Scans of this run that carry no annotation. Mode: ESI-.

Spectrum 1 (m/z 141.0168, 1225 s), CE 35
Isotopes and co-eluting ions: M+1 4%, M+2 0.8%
large at m/z 59.0135.

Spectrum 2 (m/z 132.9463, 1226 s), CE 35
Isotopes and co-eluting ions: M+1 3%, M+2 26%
large at m/z 59.0135,79.1034,92.8870.
small at m/z 87.0260,116.8771.

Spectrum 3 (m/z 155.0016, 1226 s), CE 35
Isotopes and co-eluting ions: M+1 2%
large at m/z 59.0135.

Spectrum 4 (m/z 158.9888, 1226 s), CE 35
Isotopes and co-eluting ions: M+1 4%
large at m/z 59.0135.
small at m/z 60.9928,61.0176.

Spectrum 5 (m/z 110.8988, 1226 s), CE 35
large at m/z 50.0379,51.9576,65.9847,91.1129.

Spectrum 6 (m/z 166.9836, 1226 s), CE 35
large at m/z 120.9414,138.9518,148.9726,166.9833.

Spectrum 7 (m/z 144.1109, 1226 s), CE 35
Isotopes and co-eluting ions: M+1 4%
large at m/z 61.9879,94.9875,136.8369,144.1104.

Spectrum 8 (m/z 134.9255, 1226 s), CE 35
large at m/z 59.0134,99.9252.

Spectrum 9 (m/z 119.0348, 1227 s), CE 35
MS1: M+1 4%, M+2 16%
large at m/z 59.0135.

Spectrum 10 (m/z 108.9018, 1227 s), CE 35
large at m/z 55.1907,55.9959,57.4910,60.8621,63.4183,65.7957,72.2414.

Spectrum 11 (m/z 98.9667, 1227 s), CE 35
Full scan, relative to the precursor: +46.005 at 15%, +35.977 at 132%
large at m/z 52.3188,54.9004,60.9928,72.5794.

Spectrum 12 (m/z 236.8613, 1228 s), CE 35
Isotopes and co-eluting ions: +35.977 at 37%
large at m/z 59.0133,72.9693,174.1807,182.1920.

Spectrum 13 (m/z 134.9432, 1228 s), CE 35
large at m/z 59.0134,59.8866,60.9925,99.9252.

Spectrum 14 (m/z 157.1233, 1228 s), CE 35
large at m/z 59.0135.

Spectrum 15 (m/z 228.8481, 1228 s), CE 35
large at m/z 59.0134,59.9665,162.8940,175.0343,208.1747,215.1000,216.8714.

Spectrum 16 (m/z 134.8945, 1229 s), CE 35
large at m/z 59.0134,99.9252,134.8942.
small at m/z 75.0068,90.9320.

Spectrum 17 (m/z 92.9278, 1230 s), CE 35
large at m/z 59.0134,65.0140,65.9981,83.0442.

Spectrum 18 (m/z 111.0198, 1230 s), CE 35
large at m/z 50.6650,67.3296,71.3293,72.5970,79.9791,91.4042,98.2099,111.0193.

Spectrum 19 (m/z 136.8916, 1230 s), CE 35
large at m/z 61.9878,62.9887,99.9254,114.0391,136.8913.

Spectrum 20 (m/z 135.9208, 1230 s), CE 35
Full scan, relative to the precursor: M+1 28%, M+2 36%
large at m/z 61.9880.
small at m/z 54.0537,93.0293,109.1356.

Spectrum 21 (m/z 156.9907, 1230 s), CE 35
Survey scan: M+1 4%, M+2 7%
large at m/z 59.0135.

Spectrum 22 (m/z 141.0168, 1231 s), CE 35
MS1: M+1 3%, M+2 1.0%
large at m/z 59.0135.

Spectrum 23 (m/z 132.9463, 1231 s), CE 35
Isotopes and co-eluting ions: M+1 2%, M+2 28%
large at m/z 59.0135,88.0666,94.9184,130.1691.
small at m/z 80.1013.

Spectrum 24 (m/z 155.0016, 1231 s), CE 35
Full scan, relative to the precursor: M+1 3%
large at m/z 59.0135.

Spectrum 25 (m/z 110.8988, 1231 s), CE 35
large at m/z 51.1479,53.8106,55.6900,68.1203,73.5930,79.6584,80.4715,85.4763,95.3909,103.2817.

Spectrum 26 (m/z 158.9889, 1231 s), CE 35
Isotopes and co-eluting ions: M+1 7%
large at m/z 59.0135.
small at m/z 60.9928,61.0176.

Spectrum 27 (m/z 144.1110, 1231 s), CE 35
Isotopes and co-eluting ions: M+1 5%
large at m/z 50.9258,61.9879,136.8771,137.9862,144.1107.

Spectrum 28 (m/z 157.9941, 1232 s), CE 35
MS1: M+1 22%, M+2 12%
large at m/z 59.0135,60.0168.

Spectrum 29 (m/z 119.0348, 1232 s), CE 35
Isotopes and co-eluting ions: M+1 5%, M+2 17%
large at m/z 59.0135.

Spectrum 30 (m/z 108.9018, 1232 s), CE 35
large at m/z 51.8528,56.1000,58.2860,59.4617,69.6795,78.8814,96.0896.

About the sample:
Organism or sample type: Vibrio cholerae
Instrument: Thermo Fusion Orbitrap
Material: bacterial cells
Genotype: wild type
Method: hilic neg
Strain: N16961 background
This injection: sample source: Bacterial origin
Data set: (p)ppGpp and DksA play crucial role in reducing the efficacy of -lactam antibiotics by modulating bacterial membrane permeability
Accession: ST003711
